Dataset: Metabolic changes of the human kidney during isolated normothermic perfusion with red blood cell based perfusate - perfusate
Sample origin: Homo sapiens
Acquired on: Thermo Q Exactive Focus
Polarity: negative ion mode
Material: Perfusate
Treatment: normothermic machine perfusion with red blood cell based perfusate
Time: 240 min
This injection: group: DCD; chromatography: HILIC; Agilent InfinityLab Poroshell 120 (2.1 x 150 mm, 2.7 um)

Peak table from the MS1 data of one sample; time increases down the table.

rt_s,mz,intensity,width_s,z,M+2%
732,199.957,5.9e4,6,-,-
732,675.960,5.6e4,11,-,-
732,79.957,4.2e4,3,-,-
732,98.972,3.1e4,8,-,-
732,847.758,4.0e4,6,-,-
732,205.159,5.7e4,5,-,-
732,172.957,5.5e4,8,-,-
732,671.799,5.0e4,5,-,-
732,119.976,4.3e4,5,-,-
732,311.352,3.8e4,4,-,-
733,157.043,6.5e4,12,-,-
733,351.092,5.8e4,4,-,-
733,147.066,4.8e4,5,-,-
733,410.845,4.7e4,9,-,-
733,465.040,4.0e4,5,-,-
733,135.045,3.5e4,5,-,-
733,296.873,4.1e4,10,-,-
733,162.982,6.5e4,18,-,-
733,76.979,5.5e4,3,-,-
733,350.747,4.9e4,6,-,-
733,258.944,3.2e4,6,-,-
734,274.931,1.9e5,14,-,-
734,467.047,1.3e5,11,-,-
734,167.057,1.0e5,37,-,-
734,156.893,8.0e4,9,-,-
734,597.974,3.9e4,11,-,-
734,256.966,3.5e4,4,-,-
734,290.934,3.5e4,4,-,-
734,125.900,3.4e4,5,-,-
734,122.025,3.3e4,4,-,-
734,214.916,1.7e5,16,-,-
734,428.830,1.6e5,12,-,-
734,342.316,7.9e4,5,-,-
734,258.918,6.9e4,10,-,-
734,604.794,6.1e4,8,-,-
734,621.929,5.4e4,9,-,-
734,140.011,4.8e4,6,-,-
734,446.027,4.1e4,3,-,-
734,385.057,3.0e4,11,-,-
734,151.039,3.0e4,10,-,-
734,464.788,1.9e5,10,-,-
734,290.889,1.8e5,13,-,-
734,174.900,8.8e4,4,-,-
734,157.087,5.3e4,3,-,-
734,476.858,4.6e4,3,-,-
734,274.938,3.6e4,13,-,-
734,161.108,2.9e4,2,-,-
735,312.887,2.5e5,12,-,-
735,186.077,5.0e4,4,-,-
735,160.968,4.9e4,4,-,-
735,294.903,4.5e4,6,-,-
735,79.957,3.7e4,4,-,-
735,560.776,2.9e4,3,-,-
735,114.980,2.7e5,16,-,-
735,640.751,7.4e4,12,-,-
735,149.072,7.2e4,15,-,-
735,427.835,4.0e4,8,-,-
735,466.786,5.4e4,5,-,-
735,430.833,5.1e4,11,-,-
735,149.109,3.7e4,3,-,-
735,96.986,2.9e4,14,-,-
736,213.916,1.9e5,16,-,-
736,160.949,1.5e5,11,-,-
736,312.868,1.0e5,11,-,-
736,408.866,9.3e4,6,-,-
736,446.073,5.9e4,12,-,-
736,95.986,4.3e4,15,-,-
736,537.953,3.9e4,3,-,-
736,212.996,3.5e4,5,-,-
736,192.957,2.5e5,13,-,-
736,384.055,1.8e5,13,-,-
736,250.868,1.1e5,11,-,-
736,346.856,9.7e4,11,-,-
736,133.077,9.5e4,29,-,-
736,194.946,9.5e4,10,-,-
736,175.005,8.2e4,13,-,-
736,182.094,7.9e4,9,-,-
736,205.159,6.1e4,1,-,-
736,160.968,4.5e4,3,-,-
736,123.989,3.8e4,15,-,-
736,678.706,3.6e4,6,-,-
736,125.024,3.4e4,6,-,-
736,399.837,3.4e4,3,-,-
736,134.865,3.0e4,7,-,-
736,234.379,4.7e4,7,-,-
737,116.959,9.0e4,11,-,-
737,168.050,7.9e4,15,-,-
737,85.999,3.7e4,21,-,-
737,117.056,3.6e4,16,-,-
737,221.104,3.5e4,2,-,-
737,111.947,6.1e4,6,-,-
737,199.957,5.2e4,3,-,-
737,86.975,3.5e4,11,-,-
737,348.845,7.6e4,9,-,-
738,212.957,1.1e5,12,-,-
738,139.994,8.7e4,10,-,-
738,445.079,6.5e4,13,-,-
738,125.900,4.2e4,2,-,-
738,816.711,3.1e4,8,-,-
738,143.071,6.1e4,8,-,-
738,351.094,4.0e4,4,-,-
738,288.083,3.1e4,5,-,-
738,264.961,5.1e4,13,-,-
739,174.012,6.2e4,19,-,-
739,146.025,3.1e4,3,-,-
739,139.975,1.3e5,13,-,-
739,501.995,5.7e4,15,-,-
739,309.900,4.7e4,14,-,-
739,181.071,3.8e4,3,-,-
739,79.957,3.8e4,2,-,-
739,125.900,5.9e4,3,-,-
739,196.895,5.8e4,7,-,-
739,386.034,5.0e4,14,-,-
739,173.071,4.1e4,4,-,-
740,172.958,6.4e4,5,-,-
740,586.822,2.0e5,5,-,-
740,76.979,7.4e4,4,-,-
740,287.397,6.5e4,8,-,-
740,160.968,4.1e4,4,-,-
740,344.319,3.6e4,3,-,-
740,662.732,3.1e4,2,-,-
740,79.957,3.1e4,2,-,-
740,624.776,5.6e4,6,-,-
740,209.030,5.3e4,3,-,-
740,762.782,4.4e4,4,-,-
741,546.791,3.0e4,2,-,-
741,290.861,3.0e4,2,-,-
741,174.899,1.1e5,6,-,-
741,448.814,2.6e5,6,-,-
741,115.007,2.6e5,2,-,-
741,252.905,1.2e5,6,-,-
741,296.894,1.1e5,7,-,-
741,216.853,8.0e4,15,-,-
741,646.758,5.6e4,5,-,-
742,414.874,7.4e4,5,-,-
742,207.014,5.1e4,2,-,-
742,521.980,4.3e4,6,-,-
742,122.033,4.1e4,15,-,-
742,270.061,3.2e4,2,-,-
742,373.906,1.5e5,8,-,-
742,332.871,1.4e5,6,-,-
742,330.882,1.4e5,5,-,-
742,608.803,1.2e5,5,-,-
742,530.817,8.7e4,6,-,-
742,135.045,4.8e4,5,-,-
742,470.879,3.5e4,2,-,-
742,234.379,3.2e4,6,-,-
742,374.906,1.6e5,7,-,-
742,163.024,1.3e5,3,-,-
742,149.009,9.7e4,3,-,-
742,190.035,9.3e4,3,-,-
742,158.046,7.9e4,4,-,-
742,236.918,7.2e4,4,-,-
742,466.058,7.1e4,6,-,-
742,668.740,4.7e4,5,-,-
743,234.894,2.3e5,7,-,-
743,177.040,1.7e5,4,-,-
743,205.035,1.6e5,4,-,-
743,315.041,1.6e5,3,-,-
743,392.892,1.5e5,6,-,-
743,157.050,1.1e5,12,-,-
743,173.071,5.3e4,2,-,-
743,178.934,4.9e4,3,-,-
743,79.957,3.2e4,3,-,-
743,161.045,2.3e5,5,-,-
743,274.916,2.1e5,9,-,-
743,162.041,1.8e5,2,-,-
743,466.014,1.3e5,10,-,-
743,204.913,1.0e5,5,-,-
743,280.900,8.9e4,5,-,-
743,186.077,8.9e4,4,-,-
743,247.990,8.2e4,2,-,-
743,189.077,7.6e4,5,-,-
743,98.967,6.7e4,15,-,-
743,434.838,6.3e4,5,-,-
743,205.159,5.2e4,7,-,-
743,582.000,4.9e4,7,-,-
743,135.030,4.7e4,3,-,-
743,450.813,3.4e4,4,-,-
743,229.001,3.2e4,6,-,-
743,570.848,2.7e5,8,-,-
743,336.970,8.0e4,7,-,-
743,169.011,3.7e4,3,-,-
743,253.217,3.0e4,9,-,-
744,220.944,2.3e5,8,-,-
744,652.766,1.2e5,8,-,-
744,318.876,1.1e5,7,-,-
744,474.895,7.7e4,3,-,-
744,180.952,6.4e4,7,-,-
744,132.030,6.0e4,3,-,-
744,659.986,5.1e4,9,-,-
744,274.960,4.2e4,6,-,-
744,79.966,3.4e4,4,-,-
744,274.887,2.4e5,6,-,-
744,195.051,1.9e5,5,-,-
744,80.012,1.2e5,5,-,-
744,630.784,1.2e5,4,-,-
744,400.880,7.2e4,8,-,-
744,76.979,6.7e4,5,-,-
744,264.934,4.8e4,3,-,-
744,116.035,4.6e4,6,-,-
744,567.030,4.0e4,3,-,-
744,420.882,1.1e5,4,-,-
744,340.858,6.4e4,7,-,-
744,418.974,3.9e4,2,-,-
744,346.919,3.8e4,2,-,-
744,681.968,5.1e4,5,-,-
744,74.033,5.1e4,5,-,-
744,264.953,4.7e4,7,-,-
745,139.080,4.6e4,7,-,-
745,111.020,3.0e4,2,-,-
745,240.973,1.3e5,6,-,-
745,356.889,1.1e5,7,-,-
745,134.973,8.9e4,8,-,-
745,322.994,7.4e4,8,-,-
745,140.982,6.9e4,2,-,-
745,101.061,6.4e4,41,-,-
745,368.920,5.1e4,7,-,-
745,496.877,5.0e4,4,-,-
745,418.892,4.3e4,2,-,-
745,344.958,2.7e5,10,-,-
745,592.830,2.5e5,9,-,-
745,378.897,1.3e5,8,-,-
745,596.845,1.0e5,6,-,-
745,435.844,7.4e4,5,-,-
745,256.905,4.1e4,4,-,-
745,422.861,4.1e4,3,-,-
746,540.924,9.7e4,11,-,-
746,286.916,9.2e4,9,-,-
746,314.889,5.5e4,4,-,-
746,380.876,5.5e4,5,-,-
746,228.004,4.6e4,16,-,-
746,424.853,1.0e5,5,-,-
746,418.870,9.7e4,12,-,-
746,536.824,8.4e4,8,-,-
746,454.822,7.6e4,5,-,-
746,254.897,5.9e4,7,-,-
746,205.160,5.3e4,2,-,-
746,494.843,5.0e4,3,-,-
746,404.003,4.0e4,6,-,-
746,306.902,2.4e5,10,-,-
746,480.903,1.8e5,12,-,-
746,254.371,7.8e4,18,-,-
746,287.397,6.2e4,4,-,-
746,378.916,5.0e4,6,-,-
746,135.045,4.6e4,2,-,-
747,141.051,1.1e5,3,-,-
747,140.981,1.6e5,9,-,-
747,302.947,1.3e5,8,-,-
747,132.868,7.4e4,15,-,-
747,280.968,6.8e4,2,-,-
747,485.026,6.6e4,10,-,-
747,318.895,6.1e4,7,-,-
747,134.865,4.8e4,8,-,-
747,312.879,4.8e4,2,-,-
747,567.028,3.8e4,2,-,-
747,105.019,1.6e5,42,-,-
747,384.950,6.7e4,12,-,-
747,500.875,6.7e4,10,-,-
747,117.055,5.1e4,2,-,-
748,354.891,6.2e4,8,-,-
748,439.107,7.6e4,16,-,-
748,260.998,7.1e4,8,-,-
748,181.071,6.6e4,6,-,-
748,502.885,5.4e4,6,-,-
748,408.866,5.1e4,5,-,-
748,504.864,3.8e4,2,-,-
748,426.961,1.3e5,10,-,-
748,362.897,9.4e4,21,-,-
748,286.907,9.0e4,14,-,-
748,232.915,7.9e4,5,-,-
748,618.825,7.2e4,4,-,-
748,76.979,7.1e4,8,-,-
748,111.947,5.2e4,9,-,-
749,314.908,2.3e5,34,-,-
749,140.969,1.6e5,1,-,-
749,442.991,1.6e5,8,-,-
749,485.003,1.2e5,12,-,-
749,444.900,7.4e4,8,-,-
749,511.107,6.9e4,5,-,-
749,307.002,6.9e4,2,-,-
749,317.976,5.4e4,3,-,-
749,430.849,5.0e4,4,-,-
749,614.811,2.4e5,8,-,-
749,258.964,1.8e5,15,-,-
749,141.052,1.7e5,9,-,-
749,460.830,8.5e4,19,-,-
749,134.973,7.1e4,5,-,-
749,242.944,2.0e5,31,-,-
749,82.003,1.8e5,5,-,-
749,196.865,1.1e5,7,-,-
749,137.036,7.5e4,22,-,-
749,390.063,7.0e4,7,-,-
749,138.019,6.4e4,20,-,-
749,336.890,5.8e4,7,-,-
749,205.160,5.7e4,7,-,-
749,119.000,5.3e4,16,-,-
749,380.876,4.7e4,4,-,-
750,636.793,2.5e5,20,-,-
750,346.928,1.7e5,16,-,-
750,427.857,1.6e5,5,-,-
750,562.906,1.4e5,6,-,-
750,512.853,1.4e5,21,-,-
750,356.918,1.0e5,22,-,-
750,644.908,9.1e4,6,-,-
750,478.841,7.0e4,7,-,-
750,165.951,6.9e4,3,-,-
750,364.902,4.2e4,5,-,-
750,98.980,3.9e4,3,-,-
750,87.045,4.4e4,7,-,-
750,74.033,3.9e4,4,-,-
750,82.003,1.8e5,4,-,-
750,508.964,8.5e4,7,-,-
750,223.109,7.9e4,4,-,-
750,706.836,6.3e4,7,-,-
750,452.080,5.8e4,5,-,-
751,451.888,1.2e5,11,-,-
751,130.087,9.0e4,44,-,-
751,217.003,7.7e4,5,-,-
751,129.092,6.6e4,18,-,-
751,281.248,4.4e4,2,-,-
751,455.013,4.2e4,4,-,-
751,96.977,1.0e5,8,-,-
751,280.968,7.4e4,10,-,-
751,104.035,4.9e4,4,-,-
751,143.023,2.5e5,19,-,-
751,118.927,9.8e4,12,-,-
751,157.005,9.2e4,5,-,-
751,222.930,8.3e4,8,-,-
751,510.873,7.1e4,2,-,-
751,292.011,6.0e4,3,-,-
751,142.065,4.6e4,3,-,-
752,444.952,9.0e4,14,-,-
752,115.076,7.6e4,25,-,-
752,347.903,5.7e4,6,-,-
752,526.902,5.6e4,5,-,-
752,96.976,1.7e5,11,-,-
752,624.835,1.0e5,6,-,-
752,101.010,9.1e4,6,-,-
752,97.026,5.7e4,7,-,-
752,376.907,5.4e4,3,-,-
752,279.065,4.8e4,4,-,-
752,311.085,3.8e4,4,-,-
752,406.887,2.3e5,21,-,-
752,568.914,2.2e5,11,-,-
752,428.022,1.8e5,9,-,-
752,128.004,1.7e5,20,-,-
752,114.934,1.5e5,13,-,-
752,492.890,1.2e5,9,-,-
752,84.009,1.1e5,11,-,-
752,197.012,1.0e5,20,-,-
752,548.911,8.0e4,10,-,-
752,228.004,6.8e4,3,-,-
752,390.063,6.1e4,1,-,-
752,681.966,4.2e4,3,-,-
753,260.975,1.7e5,20,-,-
753,171.102,1.5e5,21,-,-
753,178.928,1.4e5,28,-,-
753,171.027,1.3e5,17,-,-
753,370.077,1.1e5,9,-,-
753,147.066,1.1e5,24,-,-
753,393.918,9.8e4,4,-,-
753,525.954,9.7e4,15,-,-
753,138.019,9.0e4,3,-,-
753,76.979,6.4e4,8,-,-
753,119.069,5.8e4,32,-,-
753,253.217,5.8e4,5,-,-
753,590.965,5.0e4,3,-,-
753,443.951,2.3e5,14,-,-
753,389.030,1.4e5,12,-,-
753,423.928,1.4e5,10,-,-
753,503.881,1.1e5,12,-,-
753,428.932,1.0e5,11,-,-
753,90.028,9.4e4,20,-,-
753,658.973,7.4e4,8,-,-
753,248.057,6.0e4,13,-,-
753,444.926,5.7e4,6,-,-
753,166.993,2.7e5,24,-,-
753,362.924,2.7e5,19,-,-
753,662.873,1.9e5,13,-,-
753,248.996,1.9e5,21,-,-
753,232.979,1.8e5,11,-,-
753,95.980,1.6e5,12,-,-
753,658.774,9.0e4,8,-,-
753,396.971,8.3e4,16,-,-
753,462.880,7.8e4,10,-,-
753,518.972,7.4e4,1,-,-
753,378.926,6.1e4,5,-,-
753,298.905,5.5e4,10,-,-
753,458.881,5.2e4,8,-,-
753,594.854,4.7e4,2,-,-
753,99.033,3.9e4,5,-,-
754,195.905,2.1e5,17,-,-
754,329.987,2.0e5,17,-,-
754,488.891,2.0e5,16,-,-
754,451.086,1.6e5,23,-,-
754,570.893,1.4e5,15,-,-
754,173.957,1.4e5,12,-,-
754,553.010,1.4e5,11,-,-
754,282.957,1.1e5,6,-,-
